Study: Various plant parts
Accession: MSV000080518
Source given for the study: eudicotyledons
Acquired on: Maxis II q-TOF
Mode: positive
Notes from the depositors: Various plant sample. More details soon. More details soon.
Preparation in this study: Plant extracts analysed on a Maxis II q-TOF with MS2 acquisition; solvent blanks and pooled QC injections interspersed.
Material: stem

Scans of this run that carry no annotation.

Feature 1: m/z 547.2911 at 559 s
313.1808,3; 314.1853,2; 335.1607,7; 353.1701,100; 354.1736,18; 355.1859,3

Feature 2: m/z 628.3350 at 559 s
105.0336,24; 161.1316,6; 175.1468,4; 211.1465,5; 225.1267,9; 225.1630,7; 239.1393,5; 239.1783,4; 253.1932,29; 254.1954,7; 263.1748,4; 271.2029,10; 281.1883,100; 282.1913,21; 299.1990,42; 300.2043,11; 313.2165,4; 369.2406,12; 401.2692,4; 403.2291,7; 429.2606,5; 551.2935,5

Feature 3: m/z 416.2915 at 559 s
125.0591,5; 135.0420,4; 153.0535,35; 154.0573,3; 155.0696,3; 171.0648,85; 172.0664,10; 173.0743,2; 189.0772,3; 227.1263,100; 228.1303,15; 229.1399,3; 339.2503,10

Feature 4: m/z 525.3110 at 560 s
107.0491,7; 139.1111,4; 159.0803,6; 175.0744,5; 177.1261,18; 193.0850,7; 199.1110,4; 207.1155,5; 211.1100,6; 225.1265,7; 239.1417,4; 249.1628,7; 251.1416,7; 253.1208,6; 267.1727,18; 277.1568,9; 285.1829,7; 295.1685,41; 296.1707,8; 313.1790,100; 314.1816,23; 331.1880,8

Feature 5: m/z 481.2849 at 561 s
107.0487,18; 149.0951,44; 159.0794,21; 161.0964,14; 173.0947,16; 177.0912,10; 201.0893,10; 201.1263,13; 209.1307,11; 211.1090,17; 213.1266,12; 219.1355,13; 227.1415,12; 237.1240,11; 241.1179,11; 255.1350,12; 269.1879,33; 279.1731,31; 297.1824,100; 298.1854,20; 315.1929,79; 316.1934,15

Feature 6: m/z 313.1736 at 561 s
99.0440,35; 107.0848,12; 123.0433,11; 123.0796,32; 127.0384,100; 159.0797,13; 161.0961,12; 171.0799,13; 173.0966,11; 183.1026,30; 199.1104,15; 207.1158,21; 211.1105,19; 217.1208,16; 225.1265,26; 253.1201,20; 267.1718,33; 277.1568,17; 285.1827,12; 295.1686,55; 296.1711,12; 297.1817,20

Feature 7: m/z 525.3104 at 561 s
107.0494,7; 159.0799,5; 175.0752,4; 177.1259,17; 193.0858,7; 197.0953,4; 207.1160,5; 211.1110,5; 225.1263,6; 239.1414,4; 249.1618,6; 251.1413,7; 253.1205,6; 267.1727,16; 277.1577,8; 285.1846,7; 295.1675,38; 296.1719,9; 297.1821,5; 313.1784,100; 314.1815,24; 331.1872,8

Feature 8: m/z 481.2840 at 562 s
107.0491,23; 149.0950,54; 159.0791,21; 161.0965,17; 173.0959,15; 201.1265,11; 209.1317,19; 211.1112,16; 213.1248,13; 219.1348,11; 237.1262,10; 241.1201,14; 251.1785,18; 253.1572,10; 255.1371,12; 269.1885,31; 279.1709,26; 287.2016,11; 297.1827,100; 298.1858,23; 315.1938,90; 316.1967,19

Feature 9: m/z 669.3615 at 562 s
105.0344,28; 173.0935,7; 175.1081,7; 187.1124,8; 197.1319,7; 225.1201,6; 239.1767,6; 253.1915,26; 271.1981,15; 281.1872,100; 282.1952,18; 297.1773,7; 299.1954,47; 300.1976,8; 313.2115,8; 357.2097,9; 359.2559,6; 369.2399,30; 403.2198,10; 429.2606,18; 489.2792,7; 551.2959,11

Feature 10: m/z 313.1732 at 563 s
99.0439,29; 123.0796,4; 127.0387,100; 128.0422,6; 145.0497,2; 183.1009,28; 184.1041,2; 201.1116,7; 225.1255,3; 267.1732,3; 295.1674,4; 297.1836,10

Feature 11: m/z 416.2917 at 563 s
125.0582,5; 135.0443,4; 153.0541,33; 154.0570,3; 171.0643,80; 172.0677,7; 189.0736,3; 209.1152,2; 227.1265,100; 228.1303,15; 339.2514,12; 340.2557,3

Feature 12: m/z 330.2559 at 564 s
99.0443,19; 127.0387,100; 128.0415,7; 145.0482,3; 183.1006,50; 184.1033,5; 201.1116,22; 202.1150,2; 295.1662,2; 313.1790,13; 313.2328,5

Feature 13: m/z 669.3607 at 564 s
105.0330,16; 133.1017,4; 161.1291,4; 225.1271,8; 225.1601,8; 239.1498,8; 239.1776,4; 253.1891,26; 271.2078,5; 281.1897,100; 282.1870,10; 297.1887,5; 299.1996,40; 313.2130,5; 335.2157,10; 341.2100,7; 341.2415,5; 357.2009,7; 369.2384,16; 403.2303,7; 429.2607,7; 551.2925,7

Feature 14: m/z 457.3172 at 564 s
115.0769,19; 123.1135,36; 127.1091,30; 163.1474,29; 167.0439,18; 179.1768,61; 189.1607,32; 191.1863,28; 192.0162,20; 205.1971,25; 253.1113,61; 259.2575,18; 261.2559,100; 261.8728,18; 262.2596,48; 271.1444,18; 309.1670,45; 333.2670,51; 335.2148,52; 439.3454,67; 441.3836,22; 455.3396,34

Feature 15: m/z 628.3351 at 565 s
105.0333,21; 161.1319,5; 173.0953,4; 197.1322,5; 211.1469,5; 225.1258,9; 225.1620,7; 239.1416,6; 253.1933,33; 254.1965,5; 263.1759,5; 271.2040,11; 281.1887,100; 282.1914,23; 299.1984,47; 300.2027,10; 313.2146,4; 341.2105,4; 369.2405,13; 403.2229,8; 429.2608,8; 551.2985,6

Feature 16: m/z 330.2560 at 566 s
99.0441,19; 127.0384,100; 128.0415,7; 145.0486,3; 183.1006,50; 184.1043,6; 201.1108,21; 313.1783,6; 313.2360,4

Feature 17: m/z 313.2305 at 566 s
99.0438,32; 127.0389,100; 128.0421,6; 145.0482,2; 183.1008,29; 184.1045,3; 201.1108,7

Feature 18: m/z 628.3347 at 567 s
105.0335,21; 124.0392,4; 161.1307,5; 197.1322,5; 211.1465,5; 225.1255,8; 225.1630,8; 239.1414,6; 253.1931,31; 254.1959,6; 263.1769,5; 271.2032,11; 281.1884,100; 282.1912,23; 299.1988,48; 300.2018,10; 369.2412,14; 370.2436,4; 401.2650,4; 403.2239,10; 429.2610,10; 551.2975,6

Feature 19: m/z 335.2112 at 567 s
101.0646,4; 149.0225,100; 150.0244,12; 223.0925,51

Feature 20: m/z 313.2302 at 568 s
99.0444,31; 127.0388,100; 128.0420,7; 145.0477,3; 183.1008,28; 184.1044,3; 201.1111,7

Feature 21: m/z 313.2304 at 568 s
99.0442,30; 127.0385,100; 128.0419,7; 145.0481,3; 183.0998,28; 184.1037,4; 201.1122,5

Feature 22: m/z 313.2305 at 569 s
99.0445,33; 100.0469,3; 127.0387,100; 128.0417,8; 145.0477,3; 183.1006,39; 184.1042,4; 201.1118,8

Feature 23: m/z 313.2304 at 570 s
99.0441,30; 127.0387,100; 128.0422,6; 145.0487,3; 183.1005,34; 184.1047,4; 201.1096,7

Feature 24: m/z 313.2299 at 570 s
99.0442,32; 127.0386,100; 128.0431,7; 145.0479,3; 183.1010,38; 184.1025,3; 201.1117,8

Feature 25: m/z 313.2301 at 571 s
99.0441,28; 100.0480,2; 127.0384,100; 128.0412,5; 145.0492,2; 183.1008,37; 184.1040,4; 201.1105,5

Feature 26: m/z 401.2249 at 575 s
161.1340,10; 175.1470,15; 187.1104,9; 189.0919,8; 189.1607,11; 191.1779,16; 203.1798,9; 211.1078,9; 225.1273,16; 249.1647,8; 277.1559,8; 285.1828,11; 295.1671,100; 296.1719,19; 313.1784,87; 314.1841,18; 365.2141,18; 365.3216,8; 383.2213,56; 383.3295,31; 384.2236,18; 401.2284,61

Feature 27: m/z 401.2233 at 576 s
137.0933,6; 161.1335,6; 163.1481,9; 175.1458,12; 189.0910,6; 191.1758,13; 199.1125,9; 211.1120,7; 225.1221,14; 267.1744,13; 277.1550,11; 285.1809,6; 295.1674,100; 296.1709,22; 313.1771,75; 314.1840,18; 347.1949,6; 365.2072,21; 383.2172,61; 383.3292,20; 384.2226,20; 384.3247,7

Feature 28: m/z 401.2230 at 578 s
147.1161,11; 161.0963,9; 175.1466,13; 187.1112,9; 191.1789,14; 199.1129,14; 225.1291,9; 253.1212,10; 253.1566,8; 267.1733,13; 271.1367,9; 277.1552,17; 285.1844,12; 295.1664,95; 295.2097,8; 296.1707,27; 313.1777,100; 314.1815,21; 365.2098,18; 383.2192,70; 383.3341,19; 384.2220,20

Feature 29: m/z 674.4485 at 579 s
267.1214,37; 323.1839,59; 324.1856,8; 379.2475,4; 415.1729,10; 423.2088,6; 433.1875,44; 434.1873,8; 471.2355,18; 472.2457,4; 489.2451,63; 490.2531,19; 527.2998,27; 528.3011,10; 545.3122,100; 546.3124,35; 547.3174,6; 583.3598,6; 601.3749,20; 602.3750,7; 615.3238,19; 639.4264,4

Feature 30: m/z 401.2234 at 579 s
137.0979,10; 159.0781,7; 173.0949,8; 189.1625,8; 191.1787,14; 199.1096,9; 207.1757,7; 213.1280,7; 225.1267,13; 253.1215,9; 267.1725,19; 277.1586,17; 285.1812,7; 295.1678,100; 296.1707,22; 313.1787,98; 314.1811,23; 365.2076,18; 383.2204,54; 383.3257,19; 384.2249,19; 384.3312,7

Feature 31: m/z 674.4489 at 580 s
267.1211,35; 268.1288,3; 323.1835,64; 324.1877,12; 379.2483,7; 415.1730,11; 423.2094,4; 433.1846,38; 434.1924,7; 471.2386,12; 489.2455,61; 490.2491,17; 527.3000,29; 528.3033,8; 545.3105,100; 546.3130,33; 547.3163,6; 583.3602,5; 601.3768,21; 602.3748,5; 615.3278,13; 616.3309,6

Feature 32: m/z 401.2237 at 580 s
161.0972,10; 161.1314,8; 175.1479,11; 187.1129,9; 189.0904,8; 189.1629,6; 191.1789,16; 207.1743,7; 253.1168,6; 267.1747,13; 277.1570,10; 285.1828,8; 295.1684,100; 295.2117,6; 296.1706,21; 313.1778,89; 314.1818,15; 365.2090,15; 365.3185,6; 383.2202,48; 383.3317,12; 384.2245,17

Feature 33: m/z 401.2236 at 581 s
71.0516,6; 137.0982,6; 173.0954,7; 175.1479,7; 187.1115,9; 189.0927,6; 189.1600,7; 191.1798,10; 199.1105,6; 207.1740,10; 225.1266,12; 253.1221,7; 267.1739,14; 277.1591,21; 295.1681,99; 296.1694,18; 313.1777,100; 314.1809,18; 365.2083,12; 383.2188,67; 383.3320,18; 384.2242,19

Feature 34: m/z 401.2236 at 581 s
161.1309,9; 173.0940,7; 175.1475,8; 187.1120,6; 189.1657,8; 191.1776,12; 199.1086,11; 225.1262,9; 227.1420,7; 253.1178,6; 267.1732,17; 277.1588,12; 285.1844,5; 295.1665,92; 296.1728,18; 313.1781,100; 314.1806,19; 365.2099,12; 383.2198,54; 383.3279,13; 384.2238,12; 384.3303,6

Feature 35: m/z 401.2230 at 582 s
147.0824,6; 171.0779,6; 173.0949,7; 187.1093,11; 189.0896,6; 191.1776,6; 199.1090,8; 211.1080,6; 225.1244,10; 253.1212,7; 253.1577,6; 267.1719,20; 277.1589,17; 285.1814,6; 295.1672,100; 296.1714,19; 313.1783,97; 314.1814,26; 365.2098,21; 383.2198,70; 383.3292,11; 384.2274,20

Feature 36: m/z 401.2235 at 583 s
71.0519,6; 161.0946,6; 161.1302,6; 173.0944,6; 175.1479,7; 191.1787,7; 199.1117,9; 207.1729,7; 225.1265,9; 227.1397,7; 253.1212,7; 267.1723,17; 277.1582,13; 285.1839,8; 295.1681,100; 296.1702,19; 313.1784,91; 314.1828,23; 365.2081,15; 383.2195,62; 383.3293,14; 384.2212,16

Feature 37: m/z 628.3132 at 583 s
124.0388,100; 125.0410,6; 159.0801,7; 173.0954,4; 199.1114,4; 225.1255,6; 237.1275,4; 239.1045,4; 239.1811,5; 253.1205,10; 267.1722,18; 277.1573,9; 281.1926,4; 285.1839,3; 295.1665,39; 296.1707,10; 313.1778,46; 314.1783,6; 418.2002,11; 419.1994,3; 436.2081,10; 437.2102,4

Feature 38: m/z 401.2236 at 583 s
161.1312,6; 163.1493,6; 173.0956,7; 175.1476,9; 187.1119,7; 191.1773,9; 199.1118,12; 207.1745,8; 225.1251,10; 249.1617,8; 253.1203,7; 267.1735,13; 277.1569,22; 285.1826,9; 295.1676,100; 296.1713,22; 313.1783,98; 314.1814,25; 365.2103,14; 383.2190,53; 383.3279,13; 384.2265,19

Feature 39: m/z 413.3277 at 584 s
136.1122,11; 150.0911,6; 153.0533,9; 164.1066,11; 171.0654,17; 182.1171,12; 190.0865,10; 208.0940,9; 209.1117,6; 210.1123,100; 211.1133,15; 226.1044,14; 227.1253,9; 228.1211,90; 229.1266,10; 264.1627,8; 266.1721,89; 267.1796,17; 282.1688,21; 284.1850,29; 285.1847,6; 396.3087,15

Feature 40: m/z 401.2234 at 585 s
161.0956,7; 163.1472,7; 175.1449,11; 187.1116,6; 189.0900,9; 191.1771,14; 199.1094,7; 207.1739,7; 225.1269,8; 249.1619,7; 267.1727,16; 271.1342,6; 277.1565,15; 285.1827,7; 295.1679,97; 296.1697,21; 313.1778,100; 314.1824,21; 365.2056,14; 383.2195,46; 383.3271,16; 384.2251,13

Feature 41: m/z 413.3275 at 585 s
136.1110,9; 153.0531,10; 164.1091,9; 171.0643,18; 182.1167,11; 190.0858,10; 208.0964,14; 210.1111,100; 211.1160,13; 226.1059,11; 227.1270,15; 228.1212,81; 229.1243,9; 264.1593,11; 266.1738,94; 267.1764,13; 282.1692,22; 284.1823,33; 285.1891,7; 322.2360,7; 339.2562,6; 396.3130,17

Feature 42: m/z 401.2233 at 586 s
119.0842,8; 161.0926,7; 161.1304,7; 175.1460,12; 189.0890,11; 189.1623,8; 191.1795,17; 203.1789,7; 207.1713,9; 225.1234,9; 267.1730,14; 277.1587,14; 295.1681,100; 296.1718,20; 313.1778,100; 314.1811,17; 365.2093,18; 365.3195,9; 383.2208,40; 383.3273,22; 384.2177,12; 384.3292,8

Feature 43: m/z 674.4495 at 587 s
219.1722,4; 267.1204,39; 268.1257,7; 323.1828,70; 324.1863,13; 379.2450,8; 415.1752,14; 433.1834,47; 434.1870,11; 471.2359,19; 472.2396,6; 489.2464,74; 490.2497,21; 527.2966,31; 528.3014,9; 545.3090,100; 546.3123,33; 547.3130,5; 583.3618,5; 601.3705,19; 602.3715,8; 657.4278,4

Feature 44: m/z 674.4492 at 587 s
267.1203,33; 268.1257,4; 323.1835,62; 324.1844,11; 379.2444,9; 415.1730,10; 433.1832,41; 434.1891,11; 471.2336,17; 472.2360,6; 489.2465,66; 490.2463,20; 527.2966,27; 528.3013,10; 545.3086,100; 546.3133,36; 547.3162,6; 583.3560,4; 601.3708,20; 602.3735,7; 615.3225,3; 657.4366,3

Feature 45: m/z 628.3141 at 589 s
97.0653,7; 124.0389,100; 125.0418,9; 159.0796,5; 171.0779,4; 211.1120,6; 225.1257,8; 239.1033,5; 239.1405,4; 249.1627,4; 253.1216,8; 267.1723,17; 268.1762,4; 277.1566,11; 285.1828,4; 295.1671,50; 296.1694,12; 313.1784,44; 314.1815,9; 418.1982,11; 436.2108,11; 437.2153,4

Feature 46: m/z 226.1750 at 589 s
81.0718,35; 83.0894,7; 93.0730,22; 95.0873,21; 95.1012,9; 96.0862,9; 107.0873,25; 109.1025,18; 121.0999,16; 125.0940,11; 131.0856,22; 142.1214,12; 147.1138,18; 149.1322,21; 163.1460,31; 171.1160,9; 173.1320,100; 174.1372,13; 180.1738,7; 191.1425,49; 208.1671,17; 209.1511,81

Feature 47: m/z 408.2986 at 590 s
81.0211,12; 94.0268,9; 113.0080,4; 150.0900,8; 164.1057,8; 178.1166,4; 180.0986,4; 192.1387,4; 206.1488,10; 208.1012,6; 220.1656,8; 221.1734,36; 222.1787,6; 236.1603,39; 237.1635,4; 250.1761,100; 251.1806,17; 266.1716,30; 362.3035,11; 363.3099,4; 406.2866,9; 408.2978,4

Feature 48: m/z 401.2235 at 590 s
159.0807,5; 161.0967,7; 187.1091,5; 189.0901,10; 191.1769,8; 199.1108,9; 207.1725,5; 211.1096,7; 225.1265,9; 227.1429,6; 249.1620,5; 267.1734,16; 277.1560,14; 285.1856,5; 295.1676,72; 296.1702,18; 313.1786,100; 314.1828,27; 365.2101,12; 383.2217,26; 383.3292,7; 384.2244,7

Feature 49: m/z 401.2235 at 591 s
159.0785,4; 161.0956,9; 171.0795,6; 187.1106,5; 189.0912,14; 199.1119,7; 207.1729,6; 211.1108,8; 225.1285,7; 227.1421,6; 253.1200,5; 267.1736,12; 277.1578,14; 285.1827,6; 295.1689,86; 296.1706,14; 313.1793,100; 314.1817,24; 365.2105,13; 383.2224,26; 383.3310,6; 384.2252,6

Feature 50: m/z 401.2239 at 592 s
159.0799,4; 161.0963,6; 187.1106,4; 189.0902,10; 199.1109,8; 207.1736,5; 211.1111,7; 225.1274,8; 227.1425,7; 253.1224,4; 267.1732,13; 277.1576,9; 285.1828,4; 295.1681,78; 296.1725,19; 313.1788,100; 314.1818,23; 365.2128,14; 383.2220,23; 383.3287,4; 384.2266,6; 401.2295,37

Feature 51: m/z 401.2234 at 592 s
161.0940,8; 171.0797,5; 173.0951,4; 187.1121,7; 189.0908,14; 199.1115,8; 207.1738,5; 211.1116,8; 225.1245,5; 227.1421,7; 267.1734,14; 271.1309,4; 277.1575,14; 285.1819,6; 295.1666,82; 296.1727,15; 313.1782,100; 314.1805,24; 365.2083,13; 383.2190,28; 383.3293,6; 384.2232,7

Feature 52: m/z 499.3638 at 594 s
190.1213,2; 234.1097,5; 236.1273,37; 237.1305,6; 252.1210,8; 254.1386,55; 255.1432,8; 292.1900,2; 308.1842,8; 310.2007,100; 311.2026,23; 366.2600,3; 420.3129,4; 422.3235,14; 423.3328,2; 482.3496,5; 483.3554,3; 497.3565,2; 499.3680,7

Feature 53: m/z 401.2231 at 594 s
71.0506,4; 159.0788,4; 161.0960,9; 173.0961,3; 187.1102,5; 189.0912,12; 199.1107,8; 207.1740,4; 211.1106,8; 225.1264,7; 227.1432,4; 253.1212,7; 267.1737,9; 271.1317,3; 277.1574,12; 295.1685,75; 296.1716,18; 313.1791,100; 314.1829,21; 365.2088,11; 383.2216,21; 384.2255,5

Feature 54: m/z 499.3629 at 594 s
190.1239,3; 234.1119,5; 236.1270,24; 237.1298,7; 252.1200,7; 253.1316,2; 254.1379,55; 255.1413,7; 292.1826,2; 308.1876,7; 309.1867,3; 310.2007,100; 311.2032,20; 366.2668,2; 422.3282,12; 423.3288,3; 482.3455,4

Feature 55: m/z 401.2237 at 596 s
159.0803,4; 161.0963,8; 171.0790,4; 173.0945,4; 187.1120,5; 189.0901,12; 199.1105,8; 201.1245,3; 207.1728,4; 211.1106,7; 225.1261,5; 227.1418,6; 267.1718,11; 277.1581,10; 285.1815,5; 295.1687,73; 296.1704,14; 313.1783,100; 314.1826,20; 365.2105,12; 383.2207,19; 384.2225,6

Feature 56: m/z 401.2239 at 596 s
159.0798,4; 161.0958,7; 171.0800,4; 189.0896,11; 199.1109,6; 201.1277,4; 207.1738,5; 211.1113,6; 225.1252,5; 227.1414,5; 253.1221,5; 267.1726,10; 271.1303,4; 277.1571,10; 285.1849,4; 295.1680,63; 296.1722,15; 313.1788,100; 314.1824,19; 365.2092,12; 383.2202,20; 384.2251,5

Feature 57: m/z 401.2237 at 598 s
159.0803,5; 161.0955,8; 171.0782,4; 187.1109,5; 189.0908,11; 199.1098,7; 207.1747,5; 211.1103,9; 225.1254,4; 227.1404,7; 253.1224,4; 267.1716,11; 277.1574,11; 285.1842,6; 295.1672,68; 296.1727,15; 313.1784,100; 314.1811,23; 315.1834,4; 365.2093,10; 383.2199,19; 383.3278,4

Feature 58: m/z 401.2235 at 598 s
161.0957,7; 173.0957,4; 187.1109,4; 189.0902,11; 199.1116,5; 201.1281,4; 207.1738,10; 211.1083,8; 225.1277,6; 227.1420,6; 253.1205,4; 267.1739,9; 271.1332,3; 277.1571,11; 285.1878,4; 295.1674,64; 296.1718,12; 313.1783,100; 314.1812,22; 365.2103,13; 383.2191,14; 383.3272,6

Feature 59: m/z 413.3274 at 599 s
83.0513,6; 136.1114,9; 164.1039,5; 168.1038,6; 182.1201,7; 200.1322,5; 208.0971,9; 210.1111,100; 211.1125,10; 226.1073,5; 228.1216,77; 229.1247,12; 264.1583,6; 266.1733,77; 267.1745,8; 268.1794,4; 284.1854,20; 295.1669,5; 313.1788,5; 322.2339,7; 396.3097,18; 397.3124,7

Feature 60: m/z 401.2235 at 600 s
161.0948,8; 161.1319,5; 189.0891,9; 189.1613,6; 191.1798,7; 193.1595,6; 199.1112,7; 207.1732,29; 208.1772,6; 211.1090,10; 227.1460,5; 267.1712,7; 277.1562,10; 295.1683,69; 296.1733,15; 313.1788,100; 314.1812,27; 365.2065,13; 366.2083,5; 383.2191,16; 383.3321,13; 401.2293,37
